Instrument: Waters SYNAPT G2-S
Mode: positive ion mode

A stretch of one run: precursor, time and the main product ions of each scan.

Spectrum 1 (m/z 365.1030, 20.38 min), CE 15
308.8469: 1000, 205.8309: 851, 173.8689: 809, 223.8471: 809, 253.9540: 702, 242.8018: 596, 311.8016: 596, 130.0889: 575
140.9598: 553, 227.2331: 553

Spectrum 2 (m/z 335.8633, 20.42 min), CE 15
187.8521: 1000, 206.9058: 621, 221.1765: 437, 251.8645: 379, 205.8569: 345, 153.0206: 333, 257.0842: 322, 292.8237: 287
127.8827: 264, 177.0228: 264

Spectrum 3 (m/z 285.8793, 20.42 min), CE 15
209.8712: 1000, 210.8739: 650, 210.8829: 415, 172.8632: 325, 192.8656: 301, 248.8302: 268, 223.9483: 236, 225.8830: 228
211.8680: 219, 134.9420: 195

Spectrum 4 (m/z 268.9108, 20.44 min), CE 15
212.8730: 1000, 209.8707: 833, 116.9483: 657, 209.8783: 562, 228.9275: 547, 202.0864: 485, 127.8915: 453, 172.8632: 406
210.8809: 406, 224.9158: 406

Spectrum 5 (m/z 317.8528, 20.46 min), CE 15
233.8322: 1000, 302.1800: 974, 217.1182: 846, 277.8324: 846, 128.1522: 795, 252.8477: 769, 273.0444: 718, 217.8385: 692
212.8700: 641, 302.8988: 641

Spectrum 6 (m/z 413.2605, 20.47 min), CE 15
165.1318: 1000, 348.2839: 936, 267.8105: 873, 281.8276: 851, 283.8185: 851, 218.8204: 745, 101.8775: 638, 295.8282: 638
369.8163: 638, 206.8207: 617

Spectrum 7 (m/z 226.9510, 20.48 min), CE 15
175.9165: 1000, 134.0907: 373, 124.9218: 370, 132.9024: 353, 136.9267: 333

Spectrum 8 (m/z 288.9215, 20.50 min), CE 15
128.8732: 1000, 134.9067: 806, 233.2894: 628, 214.8747: 532, 212.8720: 490, 210.8725: 484, 172.8610: 480, 160.9833: 468
185.9022: 451, 155.0038: 403

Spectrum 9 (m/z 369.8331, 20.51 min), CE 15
204.8339: 1000, 364.0346: 767, 283.8500: 667, 275.1526: 567, 265.7982: 467, 301.8065: 450, 159.1142: 449, 271.9062: 400
311.8427: 400, 138.9163: 395

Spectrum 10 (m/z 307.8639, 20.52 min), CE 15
209.8730: 1000, 210.8738: 202, 227.8825: 186, 250.8975: 164, 192.8718: 94, 252.8933: 93, 250.9041: 89, 211.8687: 83
132.9058: 79, 252.8999: 68

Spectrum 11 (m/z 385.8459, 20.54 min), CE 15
254.8410: 1000, 256.8433: 696, 282.7690: 696, 295.3322: 623, 326.8501: 605, 147.9507: 586, 155.0916: 495, 212.9340: 495
263.7989: 458, 280.8385: 440

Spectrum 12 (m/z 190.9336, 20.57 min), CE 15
107.0468: 1000

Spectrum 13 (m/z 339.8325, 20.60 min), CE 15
224.9078: 1000, 144.9345: 776, 283.3496: 660, 277.7923: 630, 268.1605: 469, 299.8563: 469, 223.8471: 454, 248.8496: 440
228.8317: 425, 222.8408: 352

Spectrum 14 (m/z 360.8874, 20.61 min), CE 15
206.8988: 1000, 287.8533: 889, 293.8913: 722, 224.9134: 718, 131.0645: 639, 283.7949: 625, 304.8862: 583, 214.9583: 542
224.9036: 516, 249.8396: 444

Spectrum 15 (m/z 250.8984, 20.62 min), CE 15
132.9062: 1000, 132.0807: 926, 172.8690: 886, 204.8923: 886, 116.9063: 805, 171.8587: 765, 164.1235: 604, 187.9395: 604

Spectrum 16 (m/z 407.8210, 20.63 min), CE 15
160.9187: 1000, 273.8549: 872, 175.0890: 846, 276.8245: 846, 195.8801: 795, 333.9705: 795, 344.8256: 790, 267.8116: 769
292.0095: 744, 299.8015: 744

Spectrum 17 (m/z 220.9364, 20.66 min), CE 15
156.9700: 1000, 133.9215: 576, 137.8802: 441, 116.9058: 422, 202.0506: 407, 204.1483: 389, 151.9214: 339, 191.7847: 322
134.9127: 254, 173.1009: 254

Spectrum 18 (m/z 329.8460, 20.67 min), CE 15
249.8325: 1000, 217.8435: 734, 267.8443: 500, 270.8399: 484, 311.8421: 449, 290.8592: 432, 249.8268: 414, 168.9207: 380
214.9171: 363, 240.8772: 328

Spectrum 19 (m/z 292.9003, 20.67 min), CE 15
209.8725: 1000, 130.0678: 641, 132.9038: 568, 128.8963: 447, 134.9434: 387, 210.8780: 375, 153.8678: 351, 215.1126: 351
247.9060: 351, 116.8739: 339

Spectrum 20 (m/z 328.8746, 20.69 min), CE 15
269.8371: 1000, 284.9215: 920, 267.8402: 730, 227.8838: 667, 236.8586: 651, 287.8440: 635, 106.0767: 603, 214.9151: 603
250.8310: 603, 246.8320: 524

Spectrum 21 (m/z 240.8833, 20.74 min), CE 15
206.9228: 1000, 177.9111: 731, 116.8787: 615, 139.2206: 539

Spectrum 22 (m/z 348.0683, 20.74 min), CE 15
136.0636: 1000, 311.8352: 890, 204.8354: 767, 204.8303: 523, 243.1356: 515, 267.9548: 408, 266.8373: 376, 137.0603: 351
249.8361: 281, 252.8450: 245

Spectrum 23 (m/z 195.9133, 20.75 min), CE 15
100.0747: 1000

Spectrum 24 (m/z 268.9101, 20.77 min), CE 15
233.8555: 1000, 211.8775: 702, 171.8592: 540, 177.1132: 460, 132.9919: 409, 175.0138: 397, 255.0419: 397, 132.9012: 361
180.9198: 349, 231.0189: 349

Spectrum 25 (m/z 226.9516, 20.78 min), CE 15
160.9778: 1000, 114.0802: 978, 101.9367: 870, 170.8928: 652, 132.9074: 522, 139.8602: 413, 156.8857: 370, 106.0658: 326
167.9149: 326, 169.0643: 304

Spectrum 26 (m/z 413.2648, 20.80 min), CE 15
265.8055: 1000, 263.8124: 637, 257.1276: 505, 309.7990: 491, 162.9407: 472, 248.8240: 461, 413.2652: 395, 186.9909: 384
220.8889: 384, 294.8051: 384

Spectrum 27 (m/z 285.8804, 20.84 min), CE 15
209.8737: 1000, 192.8689: 175, 116.9353: 130, 250.8985: 119, 224.9839: 106, 227.8825: 103, 185.0968: 98, 200.8841: 87
190.8270: 82, 261.9070: 82

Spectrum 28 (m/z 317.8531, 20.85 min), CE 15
196.8363: 1000, 233.8363: 1000, 254.8364: 939, 250.8499: 909, 270.9096: 909, 212.8652: 758, 172.8634: 727, 312.9605: 697
189.8802: 667, 200.8394: 667

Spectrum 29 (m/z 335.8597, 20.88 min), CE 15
204.8338: 1000, 206.9002: 821, 252.8557: 510, 132.9062: 343, 270.8381: 335, 215.0333: 287, 187.1026: 279, 334.1526: 271
171.8574: 255, 198.9124: 223

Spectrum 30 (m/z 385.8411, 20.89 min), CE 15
338.7409: 1000, 248.8087: 711, 273.8698: 673, 280.8553: 654, 229.1095: 615, 247.8441: 577, 305.8335: 577, 264.7997: 539
254.8497: 518, 284.8341: 481

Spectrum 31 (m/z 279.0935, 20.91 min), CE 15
201.0447: 1000, 201.0492: 845, 279.0917: 750, 173.0506: 268, 202.0492: 197, 171.0365: 148, 129.0675: 129, 183.0355: 127
128.0629: 120, 154.0819: 58

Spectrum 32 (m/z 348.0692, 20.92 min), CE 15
204.8347: 1000, 136.0613: 733, 248.8251: 696, 249.8342: 504, 156.8896: 378, 223.8672: 289, 311.8378: 289, 157.9011: 267
145.8855: 252, 267.8413: 244

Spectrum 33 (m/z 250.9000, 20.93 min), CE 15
209.1521: 1000, 193.9097: 889, 115.0559: 840, 132.9012: 735

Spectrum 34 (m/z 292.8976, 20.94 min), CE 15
227.8871: 1000, 260.8979: 803, 164.9308: 697, 258.8963: 619, 107.0491: 447, 256.8355: 421, 148.0654: 408, 133.0782: 395
134.8975: 395, 238.8743: 368

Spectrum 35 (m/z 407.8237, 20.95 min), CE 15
312.2352: 1000, 316.7701: 1000, 283.1250: 981, 317.8138: 885, 276.8261: 846, 201.8616: 827, 307.2874: 673, 390.6884: 635
192.8804: 577, 326.7952: 558

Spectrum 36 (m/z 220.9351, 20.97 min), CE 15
132.9062: 1000, 165.0699: 931, 160.1249: 708, 205.0863: 542, 151.9248: 500, 100.9099: 306, 133.9132: 264, 142.0725: 208

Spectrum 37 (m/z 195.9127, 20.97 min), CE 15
118.9209: 1000, 124.8948: 667, 188.6744: 595, 117.4742: 476, 194.2474: 452

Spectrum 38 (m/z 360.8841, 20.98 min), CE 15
206.8987: 1000, 243.8085: 954, 256.8489: 702, 262.8223: 615, 188.8343: 523, 302.7784: 508, 207.9080: 492, 172.9755: 461
224.9086: 395, 162.9409: 385

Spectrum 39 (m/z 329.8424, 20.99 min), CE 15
249.8312: 1000, 240.8802: 837, 212.8749: 635, 285.8647: 604, 188.8333: 579, 287.8424: 553, 277.8506: 541, 290.8520: 516
248.8217: 489, 232.8315: 450

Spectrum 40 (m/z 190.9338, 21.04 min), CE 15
152.9047: 1000

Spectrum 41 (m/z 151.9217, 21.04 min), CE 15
131.2629: 1000

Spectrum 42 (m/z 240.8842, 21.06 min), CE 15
114.9835: 1000, 159.8538: 1000

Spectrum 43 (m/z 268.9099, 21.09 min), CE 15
210.8831: 1000, 228.8871: 619, 233.8604: 607, 209.8744: 547, 192.8732: 440, 250.9009: 440, 196.8950: 428, 116.9344: 369
118.9206: 298, 171.8635: 298

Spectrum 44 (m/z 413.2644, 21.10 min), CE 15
265.8165: 1000, 413.2616: 983, 204.8341: 787, 326.8025: 771, 276.7639: 590, 354.8116: 574, 229.1830: 558, 248.8273: 508
355.8085: 459, 356.7570: 459

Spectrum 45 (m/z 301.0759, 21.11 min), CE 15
209.8746: 1000, 194.8710: 657, 237.7346: 552, 254.8780: 537, 255.0806: 478, 146.1445: 433, 131.0173: 418, 270.8783: 418
294.8084: 388, 128.8707: 358

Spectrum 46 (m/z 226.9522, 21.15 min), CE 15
150.9190: 1000, 167.9167: 844, 132.9024: 703, 195.9011: 516, 118.0680: 453, 135.9110: 438, 152.9240: 406, 166.9326: 406
149.9047: 375, 134.9020: 359

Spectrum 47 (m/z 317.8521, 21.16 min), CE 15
260.7497: 1000, 215.8427: 585, 259.8213: 585, 130.9107: 489, 161.8968: 488, 196.8420: 434, 232.8295: 434, 134.9421: 415
261.2111: 415, 214.0692: 396

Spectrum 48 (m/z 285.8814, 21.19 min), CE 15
209.8751: 1000, 209.8688: 429, 192.8698: 365, 210.8732: 350, 177.0521: 343, 227.8840: 339, 172.8640: 255, 199.8339: 241
182.0950: 175, 210.2640: 175

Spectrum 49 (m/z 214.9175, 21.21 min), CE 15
150.9135: 1000, 192.5160: 733, 140.9172: 590, 193.1308: 500

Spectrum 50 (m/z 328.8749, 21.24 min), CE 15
287.8510: 1000, 269.8411: 639, 270.8472: 639, 289.8475: 549, 287.8583: 502, 248.8275: 370, 231.8334: 359, 214.9164: 336
232.8292: 336, 286.8420: 336

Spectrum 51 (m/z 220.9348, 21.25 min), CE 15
133.9118: 1000, 123.0147: 721, 140.9301: 604, 111.8911: 465, 163.9586: 442, 122.9498: 419, 150.9659: 419

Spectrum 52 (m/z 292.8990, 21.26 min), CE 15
209.8754: 1000, 207.0749: 886, 208.9350: 591, 152.9123: 545, 256.8182: 545, 192.8735: 523, 214.0159: 523, 226.9178: 523
240.8884: 477, 248.9669: 476

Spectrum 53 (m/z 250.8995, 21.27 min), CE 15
132.9017: 1000, 198.1261: 622, 142.9194: 615, 131.8597: 514, 171.8391: 513, 170.8645: 487, 192.9355: 487, 193.9016: 459
136.9313: 406, 149.9074: 406

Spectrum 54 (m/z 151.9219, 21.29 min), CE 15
116.9317: 1000

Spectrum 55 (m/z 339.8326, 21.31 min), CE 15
185.1413: 1000, 253.1431: 1000, 206.9018: 951, 258.0382: 951, 231.8386: 927, 251.8096: 805, 272.8820: 708, 149.0187: 634
177.1629: 585, 180.0276: 561

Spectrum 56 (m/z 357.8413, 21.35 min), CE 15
189.8664: 1000, 196.9131: 889, 250.8537: 508, 271.8470: 476, 275.8431: 460, 297.7880: 460, 224.8324: 444, 153.9121: 413
242.0089: 412, 224.9183: 397

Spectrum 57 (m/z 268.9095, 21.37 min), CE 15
210.8856: 1000, 160.9139: 962, 140.9121: 792, 181.8763: 755, 209.8724: 604, 140.8770: 547, 142.8227: 490, 194.8694: 490
230.8959: 415, 192.8671: 396

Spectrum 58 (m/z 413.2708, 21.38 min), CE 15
413.2655: 1000, 204.8321: 521, 355.7980: 292, 380.2800: 257, 377.1470: 229, 195.8813: 222, 248.8255: 222, 283.2281: 222
189.8138: 201, 276.8314: 201

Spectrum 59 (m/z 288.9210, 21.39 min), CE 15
172.8605: 1000, 211.8641: 862, 214.8274: 655, 212.8736: 475, 211.8827: 391, 132.9033: 382, 206.8961: 368, 210.8762: 344
132.9080: 342, 243.8211: 299

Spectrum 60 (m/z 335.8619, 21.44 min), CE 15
206.9058: 1000, 187.8304: 883, 184.1195: 774, 144.9305: 679, 206.8985: 668, 171.8620: 666, 302.9392: 557, 256.1883: 530
224.9130: 489, 228.7901: 435

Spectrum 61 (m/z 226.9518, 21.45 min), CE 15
132.9062: 1000, 149.9084: 854, 192.9790: 818, 133.9133: 473, 187.8796: 418, 152.9028: 364, 110.9035: 327, 153.9166: 327
134.9057: 273

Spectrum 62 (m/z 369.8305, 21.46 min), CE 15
265.8458: 1000, 195.1137: 796, 309.7961: 780, 189.8634: 627, 316.2339: 627, 285.8535: 576, 172.9869: 525, 119.9691: 491
291.7954: 475, 332.8138: 475

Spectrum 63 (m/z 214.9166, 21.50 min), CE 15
133.1027: 1000, 166.1231: 967, 178.2609: 452

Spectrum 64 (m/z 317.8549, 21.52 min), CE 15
108.9637: 1000, 260.8155: 1000, 265.8694: 727, 231.0386: 697, 261.8325: 697, 167.8649: 667, 236.8350: 667, 274.8240: 636
253.1048: 606, 302.0727: 576

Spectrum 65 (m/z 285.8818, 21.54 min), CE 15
209.8715: 1000, 209.8765: 513, 227.8804: 363, 210.8855: 265, 250.8996: 222, 207.8796: 196, 171.8650: 174, 245.8969: 174
267.9500: 170, 212.8823: 153

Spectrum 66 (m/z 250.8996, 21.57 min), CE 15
132.9016: 1000, 151.9189: 654, 122.9473: 503, 240.0576: 486, 144.8663: 453, 133.9132: 436, 168.9095: 386, 179.0815: 386
213.9454: 369, 132.9060: 325

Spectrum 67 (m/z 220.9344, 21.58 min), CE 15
150.9160: 1000, 208.1050: 808, 132.9035: 356, 120.0589: 315, 116.0615: 260, 207.1036: 257, 176.9793: 247, 134.9144: 219
178.9065: 219, 141.9203: 217

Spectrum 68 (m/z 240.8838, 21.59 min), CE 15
153.0426: 1000, 172.8631: 894, 196.1158: 724, 214.0994: 681, 228.1334: 638, 122.9097: 553, 182.9238: 553, 173.8575: 426
202.9439: 426, 198.9266: 404

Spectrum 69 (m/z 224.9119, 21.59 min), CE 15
149.9061: 1000, 182.8805: 563, 124.9193: 479, 157.9342: 465, 154.9332: 437, 178.9736: 394, 156.8941: 393, 167.9194: 366
207.0974: 365, 134.0935: 282

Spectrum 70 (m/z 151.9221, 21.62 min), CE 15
113.9657: 1000, 136.1014: 750, 105.5848: 708

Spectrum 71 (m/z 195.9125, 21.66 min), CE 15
176.8193: 1000

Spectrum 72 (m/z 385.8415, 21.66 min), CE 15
187.8474: 1000, 256.8480: 883, 283.8162: 820, 298.3592: 800, 237.0261: 700, 327.8161: 680, 295.8456: 640, 126.8983: 600
250.8302: 600, 240.8746: 599

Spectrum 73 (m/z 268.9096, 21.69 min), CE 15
209.8736: 1000, 212.8671: 533, 180.9439: 344, 236.9023: 311, 191.8615: 300, 211.9055: 289, 122.9486: 265, 253.1397: 256
180.9227: 222, 190.9114: 222

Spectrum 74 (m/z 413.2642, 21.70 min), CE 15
217.9540: 1000, 281.8036: 689, 328.8109: 638, 196.8654: 604, 194.8696: 586, 325.7549: 586, 253.8402: 535, 335.7968: 535
136.0661: 531, 201.8099: 517

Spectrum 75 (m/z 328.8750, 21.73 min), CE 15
287.8452: 1000, 289.8441: 691, 196.8514: 658, 249.8328: 594, 287.8555: 483, 235.8524: 457, 140.9125: 412, 170.9536: 390
288.8586: 384, 198.8835: 379

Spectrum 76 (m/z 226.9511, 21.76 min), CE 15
132.9036: 1000, 141.0834: 804, 149.9060: 739, 167.9195: 564, 141.1636: 522, 119.9260: 457, 135.9030: 370, 130.9082: 361
135.0666: 359, 167.9134: 350

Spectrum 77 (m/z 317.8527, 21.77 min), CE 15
172.8660: 1000, 160.9167: 729, 212.8732: 625, 305.7032: 604, 112.9588: 583, 190.9174: 542, 232.8521: 500, 218.8736: 458
132.9064: 396, 222.2411: 396

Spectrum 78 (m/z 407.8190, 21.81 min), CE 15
311.8099: 1000, 223.0303: 915, 236.8625: 695, 233.8656: 661, 150.9510: 644, 349.0246: 610, 384.8766: 576, 287.1133: 542
292.8105: 542, 326.7875: 508

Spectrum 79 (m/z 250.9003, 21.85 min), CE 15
133.9134: 1000, 186.9044: 867, 178.9094: 833, 187.8526: 798, 208.8857: 589, 169.9306: 577, 130.9230: 510, 164.0157: 486
189.8469: 486

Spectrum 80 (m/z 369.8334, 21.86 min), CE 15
164.9181: 1000, 278.8276: 810, 114.9187: 786, 216.1388: 762, 207.9264: 690, 297.8330: 619, 350.1176: 619, 281.8515: 595
329.3215: 595, 350.0746: 548

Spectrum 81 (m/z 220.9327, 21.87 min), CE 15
150.9130: 1000, 188.8631: 973, 132.9031: 729, 176.9125: 729, 207.0296: 703, 168.9246: 676, 203.1362: 622, 133.9138: 514
134.8954: 514, 151.9204: 504

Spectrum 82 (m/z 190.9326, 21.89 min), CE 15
132.9044: 1000, 135.0479: 888, 134.8912: 608, 114.8847: 493, 150.9164: 395, 108.0509: 393, 174.0522: 324, 131.9153: 312
152.9014: 312, 133.1379: 247

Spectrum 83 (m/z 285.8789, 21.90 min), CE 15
209.8767: 1000, 209.8713: 617, 227.8850: 516, 211.8730: 179, 274.7376: 159, 210.8742: 159, 229.8676: 155, 229.8829: 155
134.8926: 130, 174.9130: 130

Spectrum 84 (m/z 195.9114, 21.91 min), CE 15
156.8887: 1000, 156.9129: 826, 138.8853: 783, 132.9049: 609

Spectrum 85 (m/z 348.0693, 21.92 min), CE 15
204.8341: 1000, 136.0620: 700, 249.8325: 576, 248.8276: 496, 309.7992: 425, 334.2161: 372, 247.8209: 363, 178.8538: 354
287.8589: 328, 283.8464: 310

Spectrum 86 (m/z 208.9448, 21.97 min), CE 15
151.9157: 1000

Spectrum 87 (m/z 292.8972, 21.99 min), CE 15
204.8389: 1000, 209.8717: 767, 159.0096: 737, 187.8740: 656, 247.8585: 639, 209.8769: 627, 170.9070: 606, 164.0256: 475
130.9243: 443, 249.8935: 443

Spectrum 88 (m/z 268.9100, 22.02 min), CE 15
210.8818: 1000, 138.0229: 725, 209.8714: 673, 171.8561: 650, 190.8932: 569, 132.9037: 518, 194.8763: 505, 205.8627: 479
210.8760: 468, 212.8657: 466

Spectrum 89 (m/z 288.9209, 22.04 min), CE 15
138.9158: 1000, 210.8739: 962, 200.8827: 868, 128.8721: 849, 132.0480: 812, 144.8695: 736, 172.8644: 698, 287.2586: 698
213.8794: 660, 189.9852: 604

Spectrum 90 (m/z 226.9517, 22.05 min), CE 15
156.8901: 1000, 132.9026: 866, 169.9381: 646, 185.0861: 476, 164.9281: 415, 104.0449: 390, 110.1049: 281, 169.9182: 281
138.9601: 268, 170.0958: 268

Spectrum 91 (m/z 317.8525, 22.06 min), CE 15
121.0686: 1000, 168.1036: 1000, 126.8793: 967, 227.1098: 967, 174.8893: 833, 232.9929: 832, 148.9362: 767, 172.8719: 733
152.8772: 699, 188.8770: 667

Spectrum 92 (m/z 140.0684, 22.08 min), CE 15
121.0663: 1000, 136.7552: 178, 100.9565: 167, 134.3084: 166

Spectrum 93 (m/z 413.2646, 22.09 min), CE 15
355.7976: 1000, 355.7574: 547, 265.8085: 520, 395.9674: 493, 180.0171: 480, 205.1352: 480, 206.9841: 467, 300.8195: 453
249.8400: 347, 351.7532: 347

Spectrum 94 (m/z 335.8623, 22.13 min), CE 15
224.9111: 1000, 171.8611: 873, 241.8253: 838, 232.8293: 827, 140.9119: 729, 229.8642: 729, 275.8503: 729, 204.8357: 703
222.8432: 703, 232.8902: 676

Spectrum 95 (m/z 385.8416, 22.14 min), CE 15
306.8440: 1000, 279.8212: 957, 111.0641: 891, 225.7935: 870, 256.8525: 870, 274.8553: 783, 151.0877: 696, 248.8754: 652
271.8395: 609, 278.8239: 609

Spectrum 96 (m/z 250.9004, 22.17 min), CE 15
201.8875: 1000, 163.0818: 898, 167.9149: 667, 132.9030: 478, 190.8602: 478, 217.9361: 435, 120.9205: 391, 207.8788: 290
151.9240: 275, 192.8598: 246

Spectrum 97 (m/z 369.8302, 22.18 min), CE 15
224.9411: 1000, 212.0550: 591, 280.7871: 591, 243.8313: 568, 214.9226: 567, 253.8340: 545, 148.9781: 523, 310.3291: 523
264.8050: 476, 217.8458: 455

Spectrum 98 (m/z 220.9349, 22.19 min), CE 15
133.9110: 1000, 132.9065: 355, 138.9653: 284, 145.1252: 284, 172.0780: 245, 151.9254: 235, 181.1968: 224, 149.9243: 206
135.1027: 196, 133.1657: 156

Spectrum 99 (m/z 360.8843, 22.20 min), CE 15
212.8901: 1000, 324.8589: 855, 279.3095: 826, 226.9213: 638, 162.9134: 551, 264.8013: 435, 182.9189: 434, 206.8997: 420
248.8839: 420, 290.3247: 377

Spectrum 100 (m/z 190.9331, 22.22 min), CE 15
132.9023: 1000, 150.9153: 856, 107.0500: 665, 136.0513: 279, 151.0008: 269, 133.9157: 231, 136.1463: 212, 155.0465: 212
107.0530: 210, 135.0446: 202
